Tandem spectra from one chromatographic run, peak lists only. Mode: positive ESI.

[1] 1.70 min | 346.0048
#Mass Int.
346.000 22
303.032 19
302.016 100
258.032 17
113.959 8
112.097 30
111.095 10
99.947 9
99.083 17
97.072 25

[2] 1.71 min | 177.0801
#Mass Int.
103.033 27
102.171 8
102.052 100
99.096 22

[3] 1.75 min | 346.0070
#Mass Int.
303.025 16
302.016 100
300.025 8
299.057 10
258.024 29
113.099 10
112.094 59
111.090 20
99.084 9
97.070 47

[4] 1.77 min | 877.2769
#Mass Int.
588.105 5
585.171 4
508.339 4
315.076 6
296.094 6
295.103 23
294.112 7
293.094 100
160.061 11
132.067 5

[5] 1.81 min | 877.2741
#Mass Int.
586.212 6
443.208 6
296.204 7
295.095 29
294.095 49
293.094 100
161.074 6
148.064 8
132.063 7
116.062 7

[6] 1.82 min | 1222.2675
#Mass Int.
932.183 5
931.179 16
930.184 36
639.104 3
638.102 10
295.099 4
294.100 8
293.095 100

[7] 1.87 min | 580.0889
#Mass Int.
578.080 6
347.000 6
294.097 6
293.099 100
265.177 5
235.094 8
134.040 10
132.065 29
114.079 8
102.053 48

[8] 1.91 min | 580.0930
#Mass Int.
359.137 7
345.993 4
294.102 10
293.092 100
274.086 7
132.066 16
119.141 4
114.041 8
102.051 70
93.035 8

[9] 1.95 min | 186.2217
#Mass Int.
130.155 21
126.093 100
115.056 71
111.065 27
100.072 29
98.056 59
88.028 34

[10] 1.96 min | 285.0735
#Mass Int.
285.075 100
259.079 2
255.054 3
205.928 2
153.041 2
150.004 3
131.070 3
119.072 2
117.052 5
107.044 8

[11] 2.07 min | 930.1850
#Mass Int.
759.164 16
641.099 33
640.092 18
639.112 49
638.074 27
349.052 32
297.003 15
295.093 27
294.086 89
293.091 100

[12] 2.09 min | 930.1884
#Mass Int.
641.106 13
640.113 27
639.093 30
638.106 14
411.156 10
348.045 11
295.092 26
294.110 21
293.094 100
160.063 11

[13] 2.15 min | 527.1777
#Mass Int.
352.991 9
346.005 15
303.019 9
302.014 15
294.091 11
293.092 42
235.089 24
132.063 36
114.050 24
102.050 100

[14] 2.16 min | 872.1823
#Mass Int.
657.232 35
584.253 26
581.096 15
580.089 11
454.141 9
422.209 100
366.131 15
293.095 28
292.093 8
274.096 14

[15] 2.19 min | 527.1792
#Mass Int.
347.017 11
346.012 14
294.096 22
293.103 37
235.082 17
134.041 10
132.065 60
114.059 27
103.053 16
102.052 100

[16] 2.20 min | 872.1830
#Mass Int.
657.234 29
584.249 29
582.175 12
581.090 16
569.783 8
423.206 16
422.211 100
293.094 39
292.117 9
204.080 10

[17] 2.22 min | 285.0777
#Mass Int.
285.077 100
259.297 4
256.078 5
251.173 5
166.085 5
165.076 5
129.022 5
108.040 5
107.143 3
98.992 6

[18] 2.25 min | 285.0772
#Mass Int.
285.074 100
258.098 4
257.075 3
140.030 3
129.048 4
126.019 3
118.076 3
117.056 10
107.065 4
91.053 5

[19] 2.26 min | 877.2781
#Mass Int.
587.951 15
527.183 17
377.034 15
295.105 17
294.095 36
293.093 100
262.126 15
160.050 20
132.060 15
102.055 14

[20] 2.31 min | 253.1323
#Mass Int.
151.081 6
133.081 14
131.069 20
122.090 4
121.080 17
105.110 6
103.035 100
89.051 9

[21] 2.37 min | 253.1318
#Mass Int.
155.159 6
121.086 16
104.038 13
103.034 100

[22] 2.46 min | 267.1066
#Mass Int.
265.123 5
201.239 4
191.102 4
145.058 7
126.007 12
104.041 19
103.038 100

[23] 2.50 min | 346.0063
#Mass Int.
346.004 28
303.026 23
302.015 100
258.036 16
133.988 10
116.985 14
112.099 39
111.089 24
99.087 14
97.072 34

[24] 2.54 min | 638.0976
#Mass Int.
294.097 14
293.094 100
132.065 10
114.051 5

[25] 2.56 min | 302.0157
#Mass Int.
300.167 35
282.971 51
127.083 55
97.072 100
96.040 82

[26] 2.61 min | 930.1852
#Mass Int.
814.180 18
756.176 17
642.076 20
641.093 20
640.098 48
639.109 37
638.089 16
349.007 58
294.091 17
293.093 100

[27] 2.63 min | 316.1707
#Mass Int.
316.174 100
314.163 3
289.055 4
271.086 3
259.109 3
208.182 3
124.124 5
113.063 3
109.067 4
92.064 4

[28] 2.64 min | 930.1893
#Mass Int.
641.100 27
640.102 36
639.097 59
426.948 13
349.012 37
296.094 16
295.099 19
294.108 18
293.098 100
109.967 13

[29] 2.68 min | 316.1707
#Mass Int.
316.173 100
314.391 2
299.027 6
289.056 8
271.013 6
157.051 3
144.109 4
127.007 4
120.046 5
84.064 5

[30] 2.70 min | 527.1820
#Mass Int.
352.202 12
348.131 11
340.044 15
302.013 17
293.083 35
288.147 11
132.062 45
114.055 18
103.049 11
102.049 100

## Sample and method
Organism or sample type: Homo sapiens
MS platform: micrOTOF-Q II
Material: blood
Extract: acetonitrile-methanol (1:1)
Method: reverse phase C18, ESI positive, micrOTOF-Q II
Clinical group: COVID-19 (SARS-CoV-2), hospitalized
Dataset: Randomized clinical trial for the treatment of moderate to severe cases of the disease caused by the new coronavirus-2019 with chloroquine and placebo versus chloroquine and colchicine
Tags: SARS-CoV-2, Covid-19, chloroquine, colchicine, CoronaMassKB
Repository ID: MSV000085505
